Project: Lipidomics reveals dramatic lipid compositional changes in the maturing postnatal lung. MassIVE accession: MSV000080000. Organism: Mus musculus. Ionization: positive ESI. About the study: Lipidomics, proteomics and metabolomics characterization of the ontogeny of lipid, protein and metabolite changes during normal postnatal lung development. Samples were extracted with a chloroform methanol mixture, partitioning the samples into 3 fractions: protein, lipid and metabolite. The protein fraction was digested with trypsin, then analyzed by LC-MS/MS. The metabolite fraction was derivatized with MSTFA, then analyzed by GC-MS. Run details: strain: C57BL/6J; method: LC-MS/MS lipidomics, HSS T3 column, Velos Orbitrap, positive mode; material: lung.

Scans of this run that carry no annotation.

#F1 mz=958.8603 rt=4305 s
strong (>30%): 941.8081
medium (5-30%): 600.4877 601.4998 602.5523 603.5021 629.5836 630.5611 631.5987 656.5699 657.5708 658.5682 659.5964 660.5906 661.5933 684.6128 685.6000 923.7733
weak (<5%): 575.5372 599.5442 605.5507 607.5793 628.6335 632.6267 633.6229 634.5886 635.6475 662.6687 687.6479 941.1105 942.6354

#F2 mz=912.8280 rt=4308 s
strong (>30%): 895.7800
medium (5-30%): 563.5159 565.5527 613.5562 639.5798
weak (<5%): 537.5308 566.5641 567.5560 591.7015 601.5043 611.5001 615.5755 627.5608 628.6172 629.5425 653.5353 655.5865 896.7430

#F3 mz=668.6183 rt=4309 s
strong (>30%): 369.3152 370.3436 371.3261
medium (5-30%): 650.6213 651.5315
weak (<5%): 243.1861

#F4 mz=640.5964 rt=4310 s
strong (>30%): 369.3781 582.6193 622.4756 623.4789
medium (5-30%): 174.1911 193.0909 199.0345 251.1650 289.0833 295.3595 305.1797 311.3785 341.3195 349.2459 354.2654 367.2477 374.4338 382.2580 402.6649 426.3845 428.3459 435.4273 437.5098 455.3633 523.6448 528.2986 536.6947 541.5542 545.4634 567.4487 580.5544 584.3954 596.3487 605.5534 624.3880 630.9332

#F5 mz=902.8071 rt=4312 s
strong (>30%): 601.5789 603.5681 885.7991
medium (5-30%): 602.6893 604.5215 605.5486
weak (<5%): 575.5366 629.5527 867.8296

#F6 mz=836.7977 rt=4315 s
strong (>30%): 537.5795 563.5762 577.5502 819.8455
medium (5-30%): 184.0022 535.4309 549.5471 551.5610 565.6241 591.6010
weak (<5%): 313.3499 445.4027 448.0180 523.4962 530.6395 552.5995 561.5558 578.6594 651.6772 705.4910 711.8008 745.8822 773.7092 777.6599 778.7365 801.6538 808.9886 818.8571

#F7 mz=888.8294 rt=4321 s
strong (>30%): 589.5557 591.5795 871.8364
medium (5-30%): 563.5573 575.5681 577.6567 587.4977 601.5547 603.5589 615.5378 853.8094
weak (<5%): 561.5230 588.4891 590.7089 602.7626 604.5506 605.6373 606.7518 617.5733 629.5215 631.7226 872.7435

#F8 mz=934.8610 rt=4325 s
strong (>30%): 605.5797 606.6011 607.5735 632.6035 633.6031 634.6117 635.5977 661.6700 917.8403
medium (5-30%): 577.5358 578.5426 579.5253 603.5520 604.5576 631.6083 659.6125 660.6064
weak (<5%): 550.6194 551.5256 636.5575 637.5974 663.6230 899.8495 916.8834

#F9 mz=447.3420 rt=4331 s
strong (>30%): 141.0750 289.1015 307.2066
medium (5-30%): 85.0993 99.0939 148.9929 431.1613
weak (<5%): 429.3384

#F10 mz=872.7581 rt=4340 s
strong (>30%): 575.5201 599.4951 855.6981
medium (5-30%): 573.5048 577.5185 601.4929 837.7491
weak (<5%): 183.9695 551.5067 856.3268

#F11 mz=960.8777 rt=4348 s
strong (>30%): 602.5416 603.5444 660.6240 661.6316 662.6379 663.6440 943.8579
medium (5-30%): 574.5505 575.4958 577.5842 601.5608 604.6321 605.6125 630.6123 631.5756 633.6738 636.7657 637.6427 658.6283 659.6067 664.6573 665.7180 686.7128 687.6185 688.7030 689.7244 925.8268
weak (<5%): 573.5462 576.4813 629.5986 632.6166 635.6056 657.6659 942.8055 944.7260

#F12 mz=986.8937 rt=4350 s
strong (>30%): 689.6657 969.8828
medium (5-30%): 599.5060 600.5299 601.5431 687.6754 688.6860 690.6465 691.6853 951.8695
weak (<5%): 602.5251 603.6074 684.6790 685.6500 686.6658 970.8544

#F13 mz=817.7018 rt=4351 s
strong (>30%): 183.9808
medium (5-30%): 184.9388 799.6390
weak (<5%): 186.0257

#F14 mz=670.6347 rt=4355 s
strong (>30%): 370.3961 371.3274 652.5117 653.4645
medium (5-30%): 229.1531 271.1566 288.1938 303.2440 335.2113 379.3357 386.2587 397.2207 403.3672 413.3666 454.0351 457.3893 460.1656 473.5333 475.1996 481.4138 502.3046 523.4681 541.2774 550.3570 552.3193 555.1671 566.5038 597.6207 608.9665 610.7409 612.5040 617.7994 624.4804 635.5350 637.2087 654.7037

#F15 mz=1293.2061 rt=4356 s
strong (>30%): 633.5684 807.4526 1039.6289 1042.0530 1058.0485 1233.8285 1275.3102
medium (5-30%): 441.2949 535.9513 537.4347 649.5199 829.7855 965.2097 991.9570 1109.9716 1193.1439 1229.1349 1231.3978 1237.9915 1258.2070 1274.4399

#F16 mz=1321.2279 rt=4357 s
strong (>30%): 1303.3674
medium (5-30%): 537.2665 692.7179 706.6783 730.9022 732.7162 738.6202 760.6529 1040.4840 1067.4498 1140.4579 1182.5145 1191.3708 1221.4393 1248.0509 1248.8292 1261.2419 1285.1497 1286.4617 1292.3032 1302.4680 1304.3301
weak (<5%): 1148.2224

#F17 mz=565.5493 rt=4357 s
strong (>30%): 225.2222 263.2105 281.2600 291.3347 309.2646 371.0150 547.3472 548.4051
medium (5-30%): 113.1379 123.1658 125.1503 127.1673 137.0258 141.1422 155.0955 183.1140 211.1832 239.2927 253.2794 267.1844 285.1829 297.3690 310.2237 325.2777 372.0835 414.4327 471.3524 477.0266 506.3202 507.4155 530.4371
weak (<5%): 379.3509 464.4007 484.4921 490.2871 519.3283

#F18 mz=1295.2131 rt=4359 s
strong (>30%): 527.8773 649.9551 791.6361 1040.6765 1042.3679 1043.7283 1060.6700 1083.0311 1084.6703 1165.3267 1185.5065 1209.0540 1234.8557 1235.4896 1260.9983 1264.7804 1277.2380
medium (5-30%): 328.8102 630.6813 1029.2723 1041.5524 1099.7367 1163.1826 1217.1943 1228.8481 1247.3258 1259.3391
weak (<5%): 926.6497

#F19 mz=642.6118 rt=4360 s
strong (>30%): 369.4135 624.4450 625.5713 642.6046
medium (5-30%): 156.1875 210.1996 229.0564 242.2136 284.2089 312.2838 339.2930 342.1276 362.3690 383.3733 386.3690 407.0843 417.4430 433.0707 437.2830 454.3672 467.4735 513.4249 519.5397 546.4783 547.9410 555.2413 565.4221 566.3976 570.5400 584.5864 585.6794 586.8981 595.3945 598.4460 607.6431 611.3193

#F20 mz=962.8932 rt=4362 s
strong (>30%): 578.5086 579.5248 661.6165 662.6252 663.6276 688.6213 689.6320 945.8635
medium (5-30%): 577.5539 603.5923 604.5532 605.5603 606.5662 607.6133 632.6919 633.6069 634.5781 635.5867 659.6021 660.6201 687.5895
weak (<5%): 576.7079 631.5574 664.6873 665.7057 690.6488 691.7137 927.8741 944.9396

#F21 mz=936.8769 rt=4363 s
strong (>30%): 578.5728 579.5486 606.5994 607.5859 634.6152 635.6177 636.6215 637.6321 662.6774 663.6577
medium (5-30%): 551.5643 552.5652 553.5924 577.5979 580.5474 605.5857 608.6069 609.6103 633.6609 661.7019 919.8446
weak (<5%): 550.5391 581.6389 591.6860 664.6245 665.6912 690.8958 691.6908

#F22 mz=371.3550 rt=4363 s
strong (>30%): 195.0344 371.3557
medium (5-30%): 116.9672
weak (<5%): 95.0849 96.0884 109.1002 110.1039 118.9829 121.1000 122.1030 135.1158 136.1188 147.1153 148.1189 149.1310 150.1343 159.0142 161.1309 162.1345 164.1502 176.1496 190.1654 192.8957 204.1814 216.1813 244.2114 245.2146 258.2267 260.2433 261.2463 268.9479 274.2579 275.2619 289.2777 310.9937 329.0042

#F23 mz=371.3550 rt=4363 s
strong (>30%): 135.0999 136.0667 148.0595 149.0476 161.0589 162.0837 190.1270 204.0922 205.1428 216.1535 234.1700 235.1851 244.1472 245.1228 258.1781 259.1636 260.2226 261.1972 288.2990 289.2475 328.9545
medium (5-30%): 147.1086 163.0855 189.1151 191.1290 195.0368 203.1681 217.1728 220.1392 230.2069 231.2447 247.2371 274.3003 275.3058 315.2808 353.1685

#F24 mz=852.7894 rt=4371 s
strong (>30%): 551.5240 579.5382
medium (5-30%): 552.5210 553.5371 578.6139
weak (<5%): 577.5348 580.5146

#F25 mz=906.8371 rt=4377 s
strong (>30%): 605.5757 607.5752
medium (5-30%): 577.5228 579.6351 604.5868 606.5518 633.6060 889.8179
weak (<5%): 429.1307 603.5938 608.5275 609.6340 625.6018 632.7155

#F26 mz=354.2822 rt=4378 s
strong (>30%): 103.0392 175.0349 337.1673
medium (5-30%): 336.1096

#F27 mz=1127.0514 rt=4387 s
strong (>30%): 1110.1755
medium (5-30%): 463.4525 545.5527 960.0281 1108.2412 1109.3811 1111.1350
weak (<5%): 257.1760 271.3045 273.2605 291.3404 299.2484 407.4193 409.3662 449.3371 483.4713 517.5179 531.6040 577.3678 599.6328 611.7468 645.7223 681.7072 687.8235 749.9430 781.8131 817.8755 823.7572 885.8451 985.8838 1014.0801 1016.1069 1028.0664 1054.0488 1091.0796 1092.2462

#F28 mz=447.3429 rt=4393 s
strong (>30%): 141.0508 289.0652 307.1425
medium (5-30%): 85.1092 99.1313
weak (<5%): 149.0397 430.9859

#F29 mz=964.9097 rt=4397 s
strong (>30%): 578.5436 579.5266 606.5474 662.6332 663.6587 664.6274 665.6366 690.6536 691.6292
medium (5-30%): 577.5204 580.4941 581.5836 605.5629 607.5463 634.5948 635.5704 661.6259 689.6564 692.6686 947.8385
weak (<5%): 550.5985 551.5536 552.5020 553.5814 608.6199 609.6663 633.7504 636.6583 637.7026 666.6317 693.7584 946.5428

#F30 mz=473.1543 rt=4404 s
strong (>30%): 195.0344 237.0812
medium (5-30%): 103.0746 116.9672 361.1537 417.2159
weak (<5%): 100.1115 305.0923

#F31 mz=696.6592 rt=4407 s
strong (>30%): 369.3041 678.5823 679.4640
medium (5-30%): 311.2987 386.9591 451.2578 573.6015 638.5907 660.4363 661.4686
weak (<5%): 277.2342 332.7502 336.2096 337.2658 352.3612 393.3918 410.4872 422.4037 472.4801 541.4799 563.5190 576.5789 577.5932 578.3984 608.5330 622.2614 623.5148 636.3198 637.2247 640.3757 645.6208 648.5266 652.5229 654.5340 667.3359 680.8121

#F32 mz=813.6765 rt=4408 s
strong (>30%): 184.0366
medium (5-30%): 795.7002
weak (<5%): 796.5693

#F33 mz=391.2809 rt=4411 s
strong (>30%): 113.0962 148.9486 279.0646
medium (5-30%): 71.1003 166.9302 261.0347 373.2512
weak (<5%): 293.2708 374.2298

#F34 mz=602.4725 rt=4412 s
strong (>30%): 156.1281 264.3026 265.2014 528.5975 546.5286 584.4344 585.4886
medium (5-30%): 135.0499 147.1433 149.1136 163.0422 165.1931 245.2844 247.3030 263.2331 266.2477 319.3124 320.3070 321.3831 336.3810 337.3076 339.2407 340.3294 491.4281 503.4402 504.4312 509.5385 510.5576 526.5311 527.4849 529.5700 544.5464 545.5827 553.3251 566.5182 567.4528

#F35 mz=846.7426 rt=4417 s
strong (>30%): 547.4879 549.4956 573.4956 575.5165 601.5179 829.7804
medium (5-30%): 184.0024 551.4858 577.6548 811.7310 828.8744
weak (<5%): 185.0580 263.2612 313.1953 548.4731 574.6189 603.6243

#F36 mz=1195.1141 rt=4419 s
strong (>30%): 1178.1882
medium (5-30%): 249.1831 299.2527 313.3098 315.2596 325.2612 327.3975 427.4092 441.4418 463.4607 483.5634 505.5062 517.4717 531.6470 551.5795 643.7123 679.7862 749.8358 797.7305 831.8723 873.9152 883.8224 954.0312 1039.8834 1096.2389 1122.0620 1135.0728 1159.4432 1160.2343 1177.1418 1179.1617
weak (<5%): 421.4455 572.3503 573.5349 747.9344 917.8676

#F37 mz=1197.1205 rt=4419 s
strong (>30%): 1180.1746
medium (5-30%): 409.3811 438.3094 478.4933 532.6143 546.4501 615.6111 642.7213 751.7822 850.9010 943.6678 1179.2880
weak (<5%): 257.2017 259.2027 271.1801 315.2993 331.1990 341.3560 479.3808 495.3888 533.5318 666.5887 680.6638 682.6298 683.6295 725.7225 805.7042 828.6206 837.7385 893.8328 940.9039 969.1571 1084.2401 1108.9948 1161.1726 1178.4071

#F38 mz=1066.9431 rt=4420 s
strong (>30%): 1050.0016
medium (5-30%): 597.6080 653.5912 681.5181 691.6664 719.8225 745.8221 765.8879 767.7330 769.7915 771.7422 793.6617 1032.0516 1048.9568
weak (<5%): 453.4246 625.5495 635.5411 717.8501 720.6292 743.8340 797.6648 923.9091 1008.8634 1051.2197

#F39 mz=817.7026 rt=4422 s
strong (>30%): 183.9868 799.7336
medium (5-30%): 184.9534
weak (<5%): 186.0602 798.9806 800.7660

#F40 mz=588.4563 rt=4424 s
strong (>30%): 142.0872 570.3761 571.4316
medium (5-30%): 156.1049 251.2134 265.2444 298.3634 301.1805 309.1726 325.1390 329.0710 339.6909 367.7891 387.1965 397.3310 426.2455 447.5040 469.4395 471.0829 472.6516 487.1960 494.5003 514.3295 518.2586 529.5797 530.4798 531.5864 532.5713 535.4483 542.7006 546.3954 547.2056 552.5396 553.4673 572.3559 579.1545
